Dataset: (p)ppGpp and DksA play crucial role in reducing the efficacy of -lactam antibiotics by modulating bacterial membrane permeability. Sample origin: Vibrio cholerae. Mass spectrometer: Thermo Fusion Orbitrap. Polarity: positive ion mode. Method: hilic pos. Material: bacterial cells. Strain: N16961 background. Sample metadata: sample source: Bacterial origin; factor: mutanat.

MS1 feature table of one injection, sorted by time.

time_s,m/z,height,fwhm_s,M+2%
15,441.6373,6.1e3,39,-
19,139.1482,6.3e3,51,-
19,760.2202,5.7e3,34,-
19,222.7961,5.1e3,11,-
22,267.1720,5.6e3,43,-
26,524.5434,5.7e3,27,-
26,364.3423,5.4e3,21,-
27,191.1040,6.3e3,7,-
27,881.4629,5.2e3,21,-
31,686.2010,6.2e3,28,-
31,855.5787,5.8e3,37,-
31,719.3960,5.4e3,21,-
33,779.8494,6.0e3,34,-
33,226.1802,5.7e3,28,-
34,511.1941,6.3e3,37,-
34,218.1540,5.9e3,39,-
34,116.0707,5.7e3,21,-
34,90.0551,5.6e3,41,-
34,98.0602,5.3e3,27,-
34,264.2534,5.2e3,25,-
36,136.1050,5.6e3,30,-
40,663.4349,5.7e3,34,-
40,481.6243,5.4e3,11,-
42,912.3783,6.1e3,23,-
42,955.1978,5.9e3,27,-
43,124.9227,5.7e3,48,-
43,482.4054,5.3e3,18,-
45,199.2057,6.7e3,41,-
45,988.1070,6.2e3,20,-
45,909.3451,5.5e3,16,-
47,871.4807,6.7e3,32,-
47,819.3626,5.9e3,28,-
47,941.2934,5.3e3,11,-
49,976.1277,6.4e3,7,-
50,226.1590,5.1e3,28,-
52,663.4538,5.3e4,7,-
54,389.0950,7.6e4,7,-
54,725.4523,7.0e4,5,-
54,357.2403,4.1e4,7,-
54,347.3157,3.8e4,7,-
54,385.2715,2.6e4,5,-
54,563.2076,2.0e4,7,-
56,576.3778,7.7e4,7,-
56,540.4473,6.2e4,7,-
56,708.5176,6.0e4,7,-
56,553.2810,5.3e4,7,-
56,592.3727,4.8e4,7,-
56,664.4303,4.7e4,5,-
56,813.5040,4.2e4,7,-
56,611.3339,2.0e4,7,-
58,603.5351,6.7e4,9,-
58,762.5279,5.7e4,7,-
58,777.5384,5.5e4,7,-
58,706.5023,5.1e4,9,-
58,732.5180,3.5e4,7,-
58,762.4595,2.4e4,7,-
59,771.4803,7.6e4,7,-
59,708.4812,7.4e4,7,-
59,731.4265,6.7e4,9,-
59,750.5272,5.3e4,7,-
59,311.2581,5.1e4,9,-
59,827.4477,4.2e4,7,-
59,741.4669,2.5e4,7,-
61,733.4424,6.5e4,7,-
61,536.1655,4.1e4,5,-
61,797.4134,3.6e4,7,-
63,568.5662,6.2e4,7,-
63,284.2948,4.2e4,7,-
65,758.1757,6.6e4,7,-
65,510.4151,6.5e4,7,-
65,664.4918,5.5e4,9,-
65,429.2439,4.8e4,7,-
65,350.3263,4.4e4,11,-
65,555.2351,3.6e4,9,-
65,282.2792,2.2e4,7,-
66,499.2685,7.1e4,9,-
66,432.1226,7.0e4,7,-
66,348.3108,6.9e4,7,-
66,417.4697,6.4e4,7,-
66,489.3185,5.7e4,11,-
66,473.3244,5.6e4,5,-
66,517.3498,5.4e4,9,-
66,445.2932,5.0e4,9,-
66,353.1964,5.0e4,9,-
66,299.1490,4.8e4,7,-
66,127.0390,4.7e4,7,-
66,359.3152,2.4e4,7,-
68,571.4288,7.8e4,7,-
68,688.5202,7.0e4,5,-
68,672.5259,7.0e4,7,-
68,277.1071,6.6e4,7,-
68,279.1227,6.5e4,7,-
68,133.0648,5.6e4,7,-
68,105.8984,5.4e4,7,-
68,746.5627,5.3e4,5,-
68,298.2742,5.0e4,9,-
68,760.5790,4.9e4,11,-
68,118.0652,4.7e4,7,-
68,528.2952,4.4e4,9,-
68,400.2127,4.2e4,5,-
